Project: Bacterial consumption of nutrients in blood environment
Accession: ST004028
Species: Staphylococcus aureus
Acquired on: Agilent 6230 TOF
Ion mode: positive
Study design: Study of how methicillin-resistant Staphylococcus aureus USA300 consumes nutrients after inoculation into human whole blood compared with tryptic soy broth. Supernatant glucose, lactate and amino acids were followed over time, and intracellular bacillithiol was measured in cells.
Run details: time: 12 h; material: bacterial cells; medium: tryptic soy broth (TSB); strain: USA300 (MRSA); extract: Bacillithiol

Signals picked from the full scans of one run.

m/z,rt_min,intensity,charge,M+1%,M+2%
569.196,6.10,3.4e4,1,23,-
192.176,6.10,2.6e4,-,-,-
134.080,6.10,2.3e4,-,-,-
250.190,6.10,7.4e3,-,-,-
455.118,6.12,2.4e4,-,-,-
263.104,6.12,2.1e4,-,-,-
91.058,6.12,2.1e4,-,-,-
523.104,6.12,1.6e4,-,-,-
566.147,6.12,1.3e4,-,-,-
316.098,6.12,1.2e4,-,-,-
268.138,6.12,1.0e4,-,-,-
331.009,6.12,8.7e3,-,-,-
263.191,6.12,8.3e3,-,-,-
398.261,6.12,7.3e3,-,-,-
136.131,6.12,6.6e3,-,-,-
159.119,6.12,5.7e3,-,-,-
158.155,6.14,4.6e4,1,13,-
192.077,6.14,3.9e4,-,-,-
341.038,6.14,3.4e4,-,-,-
87.092,6.14,2.6e4,-,-,-
155.156,6.14,2.5e4,-,-,-
183.165,6.14,2.5e4,-,-,-
243.166,6.14,2.3e4,-,-,-
143.083,6.14,2.2e4,-,-,-
603.345,6.14,1.9e4,1,42,41
200.123,6.14,1.7e4,-,-,-
384.082,6.14,1.5e4,-,-,-
452.067,6.14,1.3e4,-,-,-
409.025,6.14,1.1e4,-,-,-
281.171,6.14,1.1e4,-,-,-
254.036,6.14,9.1e3,-,-,-
322.204,6.14,6.9e3,-,-,-
87.055,6.14,5.6e3,-,-,-
532.393,6.14,5.5e3,-,-,-
423.239,6.14,5.5e3,-,-,-
124.086,6.15,4.9e4,-,-,-
137.108,6.15,2.5e4,-,-,-
129.106,6.15,2.3e4,-,-,-
99.091,6.15,1.9e4,-,-,-
83.059,6.15,1.6e4,-,-,-
229.148,6.15,1.5e4,-,-,-
158.121,6.15,1.5e4,-,-,-
114.091,6.15,1.2e4,-,-,-
289.208,6.15,9.8e3,-,-,-
426.222,6.15,8.4e3,-,-,-
482.278,6.15,7.9e3,-,-,-
111.090,6.17,3.5e4,-,-,-
73.076,6.17,2.5e4,-,-,-
378.200,6.17,1.8e4,1,29,-
86.096,6.17,1.5e4,-,-,-
196.135,6.17,1.1e4,-,-,-
148.040,6.17,6.0e3,-,-,-
111.054,6.19,3.7e4,-,-,-
129.067,6.19,3.6e4,-,-,-
202.011,6.19,2.8e4,-,-,-
313.043,6.19,1.7e4,-,-,-
517.005,6.19,1.7e4,-,-,-
233.093,6.19,1.3e4,-,-,-
720.964,6.19,9.1e3,-,-,-
147.110,6.19,8.6e3,-,-,-
788.950,6.19,8.5e3,-,-,-
395.946,6.19,7.8e3,-,-,-
463.934,6.19,7.5e3,-,-,-
189.065,6.19,7.4e3,-,-,-
531.921,6.19,6.9e3,-,-,-
560.046,6.19,6.7e3,-,-,-
327.958,6.19,6.4e3,-,-,-
628.032,6.19,6.0e3,-,-,-
696.018,6.19,5.9e3,-,-,-
337.988,6.20,4.1e4,1,10,-
405.976,6.20,3.8e4,1,9,-
473.963,6.20,2.8e4,1,11,-
541.949,6.20,2.0e4,-,-,-
381.031,6.20,1.7e4,-,-,-
449.018,6.20,1.6e4,-,-,-
165.109,6.20,1.5e4,-,-,-
584.991,6.20,1.3e4,-,-,-
652.977,6.20,1.1e4,-,-,-
243.038,6.20,9.5e3,-,-,-
120.103,6.20,9.0e3,-,-,-
856.937,6.20,7.1e3,-,-,-
228.142,6.20,6.9e3,-,-,-
260.054,6.20,6.9e3,-,-,-
924.924,6.20,6.7e3,-,-,-
599.907,6.20,6.1e3,-,-,-
609.936,6.22,1.6e4,-,-,-
108.079,6.22,1.0e4,-,-,-
677.922,6.24,1.3e4,-,-,-
745.909,6.24,1.2e4,-,-,-
992.908,6.24,5.7e3,-,-,-
667.894,6.24,5.7e3,-,-,-
881.882,6.25,9.9e3,-,-,-
813.895,6.27,1.1e4,-,-,-
949.867,6.27,7.5e3,-,-,-
1017.853,6.27,7.1e3,-,-,-
183.089,6.32,8.2e3,-,-,-
1085.840,6.32,6.1e3,-,-,-
284.204,6.37,5.5e3,-,-,-
261.089,6.42,1.2e4,-,-,-
234.127,6.44,3.2e4,-,-,-
251.143,6.44,2.2e4,-,-,-
101.087,6.44,6.0e3,-,-,-
194.107,6.45,1.5e4,-,-,-
143.066,6.47,7.9e3,-,-,-
126.127,6.49,8.1e3,-,-,-
94.065,6.49,5.6e3,-,-,-
519.745,6.55,5.8e3,-,-,-
717.475,6.57,5.8e3,-,-,-
217.011,6.59,2.9e4,-,-,-
634.881,6.60,3.4e4,-,-,-
906.825,6.60,1.9e4,-,-,-
905.456,6.62,1.5e4,1,51,-
679.512,6.62,1.1e4,-,-,-
680.500,6.62,7.3e3,-,-,-
194.117,6.62,7.1e3,-,-,-
199.995,6.64,4.5e4,-,-,-
532.218,6.64,2.6e4,-,-,-
838.839,6.64,2.3e4,-,-,-
974.812,6.64,1.5e4,-,-,-
973.442,6.64,6.2e3,1,46,-
464.732,6.64,6.2e3,-,-,-
498.908,6.65,4.8e4,-,-,-
566.894,6.65,4.1e4,1,11,-
770.853,6.65,2.5e4,1,14,-
566.211,6.65,1.8e4,-,-,-
352.987,6.65,1.2e4,-,-,-
1110.784,6.65,1.1e4,-,-,-
396.244,6.65,9.7e3,2,45,-
125.105,6.65,7.4e3,-,-,-
770.158,6.65,6.4e3,-,-,-
354.902,6.65,5.8e3,-,-,-
430.240,6.67,2.6e4,2,37,-
267.984,6.67,2.2e4,-,-,-
88.112,6.67,1.9e4,-,-,-
160.101,6.67,1.8e4,1,17,-
335.972,6.67,1.6e4,-,-,-
284.999,6.67,1.5e4,-,-,-
275.054,6.67,6.6e3,-,-,-
397.229,6.67,6.1e3,-,-,-
771.154,6.67,5.7e3,-,-,-
258.039,6.69,1.7e4,-,-,-
464.232,6.69,1.4e4,-,-,-
1042.798,6.69,1.4e4,-,-,-
692.838,6.69,1.3e4,-,-,-
532.718,6.69,1.3e4,-,-,-
760.825,6.69,1.2e4,-,-,-
600.208,6.69,9.7e3,-,-,-
1032.769,6.69,9.4e3,1,36,-
1100.756,6.69,9.0e3,-,-,-
385.162,6.69,7.5e3,-,-,-
488.879,6.70,1.4e4,-,-,-
964.783,6.70,9.8e3,-,-,-
1178.770,6.70,9.7e3,-,-,-
227.960,6.70,7.8e3,-,-,-
499.911,6.70,5.8e3,-,-,-
142.123,6.70,5.6e3,-,-,-
566.712,6.72,8.9e3,2,40,-
399.253,6.72,6.3e3,-,-,-
241.023,6.74,1.3e4,-,-,-
1168.741,6.75,7.6e3,-,-,-
702.867,6.77,2.7e4,-,-,-
624.852,6.77,1.3e4,-,-,-
358.987,6.79,2.4e4,1,17,-
416.052,6.80,9.2e3,-,-,-
619.431,6.82,1.0e4,1,35,-
150.024,6.82,6.9e3,-,-,-
473.110,6.84,1.2e4,-,-,-
174.036,6.84,1.0e4,-,-,-
116.104,6.85,6.0e3,-,-,-
217.112,6.87,1.5e4,-,-,-
420.892,6.87,1.4e4,-,-,-
415.050,6.89,4.2e4,-,-,-
429.174,6.89,5.5e3,-,-,-
417.047,6.92,2.5e4,-,-,-
399.204,6.92,6.9e3,-,-,-
928.635,6.92,6.0e3,-,-,-
360.985,6.94,1.6e4,1,18,-
471.112,6.95,1.8e4,-,-,-
183.094,6.97,6.7e3,-,-,-
457.355,6.97,6.2e3,-,-,-
352.905,6.99,1.4e4,-,-,-
828.811,6.99,1.2e4,-,-,-
101.078,7.00,9.4e3,-,-,-
556.866,7.02,1.4e4,-,-,-
220.112,7.02,8.2e3,-,-,-
413.330,7.04,6.3e3,-,-,-
237.128,7.04,5.9e3,-,-,-
896.797,7.05,1.1e4,1,31,-
97.012,7.07,1.2e4,-,-,-
284.917,7.09,9.3e3,-,-,-
185.166,7.12,6.1e3,-,-,-
523.230,7.17,9.6e3,1,26,-
72.081,7.20,7.6e3,-,-,-
458.387,7.29,6.7e3,-,-,-
296.016,7.32,2.6e4,-,-,-
174.116,7.32,1.9e4,-,-,-
635.945,7.32,6.4e3,-,-,-
703.931,7.32,5.9e3,-,-,-
160.037,7.34,4.1e4,-,-,-
228.027,7.34,1.4e4,-,-,-
218.082,7.34,1.0e4,-,-,-
431.990,7.34,9.2e3,-,-,-
499.977,7.34,7.4e3,-,-,-
259.110,7.34,5.9e3,-,-,-
201.066,7.35,1.8e4,-,-,-
364.003,7.35,1.1e4,-,-,-
298.149,7.35,7.6e3,-,-,-
567.962,7.35,6.5e3,-,-,-
218.925,7.35,5.7e3,-,-,-
274.034,7.37,9.7e3,-,-,-
956.670,7.37,7.1e3,1,61,-
351.064,7.45,2.6e4,-,-,-
419.051,7.49,2.2e4,-,-,-
487.039,7.50,1.3e4,-,-,-
230.148,7.52,4.9e4,-,-,-
133.061,7.54,7.2e3,-,-,-
167.096,7.57,1.5e4,-,-,-
369.256,7.57,9.1e3,-,-,-
623.012,7.57,7.8e3,-,-,-
231.148,7.59,7.3e3,-,-,-
256.136,7.60,9.0e3,-,-,-
349.190,7.62,1.4e4,-,-,-
143.081,7.62,9.6e3,-,-,-
555.025,7.65,9.2e3,-,-,-
440.220,7.67,1.3e4,-,-,-
133.007,7.67,7.6e3,-,-,-
690.998,7.67,6.3e3,-,-,-
558.863,7.69,6.0e3,-,-,-
256.167,7.75,1.1e4,-,-,-
83.056,7.77,1.1e4,-,-,-
165.096,7.79,1.1e4,-,-,-
327.023,7.80,9.8e3,-,-,-
259.035,7.82,1.1e4,-,-,-
395.010,7.82,6.4e3,-,-,-
191.049,7.85,2.9e4,-,-,-
385.165,7.90,7.5e3,-,-,-
208.070,7.92,6.2e3,-,-,-
370.059,7.95,7.3e3,-,-,-
562.246,7.97,5.6e3,-,-,-
392.046,7.99,6.9e3,-,-,-
151.085,8.00,1.5e4,-,-,-
348.079,8.00,9.6e3,-,-,-
90.092,8.02,2.8e4,-,-,-
399.252,8.02,6.8e3,-,-,-
199.129,8.04,6.4e3,-,-,-
1001.370,8.07,1.0e4,1,68,-
157.098,8.07,9.4e3,-,-,-
465.260,8.07,7.0e3,-,-,-
477.010,8.07,6.2e3,-,-,-
70.066,8.09,3.1e4,-,-,-
198.103,8.09,1.9e4,-,-,-
216.928,8.09,1.7e4,-,-,-
138.991,8.09,7.3e3,-,-,-
220.073,8.10,6.9e3,-,-,-
355.289,8.12,2.3e4,-,-,-
389.142,8.12,8.8e3,-,-,-
369.295,8.12,5.9e3,-,-,-
147.075,8.14,2.3e4,-,-,-
111.043,8.14,1.6e4,-,-,-
431.176,8.14,6.3e3,-,-,-
169.091,8.15,2.8e4,-,-,-
121.975,8.15,9.8e3,-,-,-
198.106,8.17,1.7e4,-,-,-
183.092,8.17,1.3e4,-,-,-
490.223,8.17,1.3e4,-,-,-
429.170,8.17,1.1e4,-,-,-
312.118,8.17,8.1e3,-,-,-
152.071,8.19,3.5e4,-,-,-
559.523,8.19,2.6e4,1,43,-
82.945,8.19,8.7e3,-,-,-
497.227,8.19,6.3e3,-,-,-
226.086,8.20,2.4e4,-,-,-
399.315,8.22,3.3e4,1,27,-
371.125,8.22,2.2e4,1,26,-
385.299,8.22,1.2e4,-,-,-
538.401,8.22,7.3e3,-,-,-
409.024,8.22,7.0e3,-,-,-
457.355,8.22,6.2e3,-,-,-
273.173,8.22,6.2e3,-,-,-
217.112,8.24,1.8e4,-,-,-
430.168,8.24,1.1e4,-,-,-
210.112,8.24,1.1e4,-,-,-
182.018,8.24,6.8e3,-,-,-
370.228,8.24,6.6e3,-,-,-
250.187,8.24,6.2e3,-,-,-
685.437,8.24,6.0e3,-,-,-
83.046,8.24,5.9e3,-,-,-
318.245,8.24,5.5e3,-,-,-
341.037,8.25,8.7e3,-,-,-
413.328,8.25,7.2e3,-,-,-
436.218,8.25,5.9e3,-,-,-
108.042,8.27,3.3e4,-,-,-
141.089,8.27,2.9e4,-,-,-
125.060,8.27,2.5e4,-,-,-
537.400,8.27,2.1e4,-,-,-
767.158,8.27,1.8e4,-,-,-
127.074,8.27,1.7e4,-,-,-
341.119,8.27,1.4e4,-,-,-
447.179,8.27,8.0e3,-,-,-
206.076,8.27,7.2e3,-,-,-
83.049,8.27,6.6e3,-,-,-
283.077,8.29,3.8e4,1,11,-
110.058,8.29,2.2e4,-,-,-
406.336,8.29,1.9e4,-,-,-
196.100,8.29,8.6e3,-,-,-
341.270,8.29,8.5e3,-,-,-
587.554,8.29,7.8e3,1,48,-
437.242,8.29,7.0e3,-,-,-
322.191,8.29,6.9e3,-,-,-
408.318,8.29,6.3e3,-,-,-
481.278,8.29,5.6e3,-,-,-
124.075,8.30,4.3e4,-,-,-
173.077,8.30,2.2e4,-,-,-
412.152,8.30,1.5e4,1,31,-
254.118,8.30,8.9e3,-,-,-
444.343,8.30,7.5e3,-,-,-
399.250,8.30,6.5e3,-,-,-
397.226,8.30,6.4e3,-,-,-
403.208,8.30,6.0e3,-,-,-
324.103,8.32,1.9e4,-,-,-
180.020,8.32,1.7e4,-,-,-
711.096,8.32,1.5e4,1,38,-
210.117,8.32,1.0e4,-,-,-
543.158,8.32,9.3e3,-,-,-
319.138,8.34,2.6e4,1,16,-
394.252,8.34,6.4e3,-,-,-
166.091,8.35,2.2e4,-,-,-
158.157,8.35,1.0e4,-,-,-
768.161,8.35,7.8e3,-,-,-
170.149,8.35,6.1e3,-,-,-
422.238,8.35,5.9e3,-,-,-
143.072,8.35,5.7e3,-,-,-
102.091,8.37,3.9e4,1,10,-
302.122,8.37,3.4e4,-,-,-
99.040,8.37,8.7e3,-,-,-
262.098,8.37,8.1e3,-,-,-
188.206,8.37,8.0e3,-,-,-
171.190,8.39,1.5e4,-,-,-
165.099,8.39,1.4e4,-,-,-
713.094,8.39,1.3e4,-,-,-
521.177,8.39,1.0e4,-,-,-
447.169,8.39,8.1e3,-,-,-
151.131,8.39,6.3e3,-,-,-
437.232,8.39,6.0e3,-,-,-
194.124,8.40,2.1e4,1,22,-
499.198,8.40,1.0e4,-,-,-
238.125,8.40,5.5e3,-,-,-
85.079,8.42,1.9e4,-,-,-
823.220,8.42,9.7e3,-,-,-
257.175,8.42,7.4e3,-,-,-
150.131,8.44,3.7e4,-,-,-
129.104,8.44,1.4e4,-,-,-
189.128,8.45,1.2e4,-,-,-
652.408,8.45,7.1e3,-,-,-
87.057,8.45,6.3e3,-,-,-
182.118,8.47,1.7e4,-,-,-
242.934,8.47,9.4e3,-,-,-
367.042,8.47,7.7e3,-,-,-
406.122,8.47,6.1e3,-,-,-
232.905,8.47,5.8e3,-,-,-
303.128,8.47,5.6e3,-,-,-
769.156,8.49,1.6e4,-,-,-
174.944,8.49,1.2e4,-,-,-
69.045,8.49,8.7e3,-,-,-
365.178,8.49,7.6e3,-,-,-
258.045,8.49,7.1e3,-,-,-
301.054,8.49,5.7e3,-,-,-
497.254,8.50,1.2e4,-,-,-
144.985,8.52,9.0e3,-,-,-
554.380,8.52,8.0e3,-,-,-
164.016,8.52,6.4e3,-,-,-
170.154,8.52,6.0e3,-,-,-
520.353,8.52,5.7e3,-,-,-
441.224,8.52,5.6e3,-,-,-
524.384,8.52,5.5e3,-,-,-
413.332,8.52,5.5e3,-,-,-
405.117,8.54,2.9e4,-,-,-
312.239,8.54,1.4e4,-,-,-
447.157,8.54,9.1e3,-,-,-
99.092,8.54,6.3e3,-,-,-
102.084,8.55,3.3e4,-,-,-
90.085,8.55,2.8e4,-,-,-
553.369,8.55,1.8e4,-,-,-
166.083,8.55,1.5e4,-,-,-
171.181,8.55,1.5e4,-,-,-
701.412,8.55,1.4e4,1,50,-
355.281,8.55,1.3e4,-,-,-
174.934,8.55,1.3e4,-,-,-
435.200,8.55,1.1e4,-,-,-
541.243,8.55,1.0e4,1,37,-
391.081,8.55,7.9e3,-,-,-
137.942,8.55,7.9e3,-,-,-
367.031,8.55,7.7e3,-,-,-
99.084,8.55,5.5e3,-,-,-
498.258,8.55,5.5e3,-,-,-
299.054,8.57,4.0e4,-,-,-
553.377,8.57,1.8e4,-,-,-
128.110,8.57,1.3e4,-,-,-
577.212,8.57,1.0e4,-,-,-
132.064,8.57,5.9e3,-,-,-
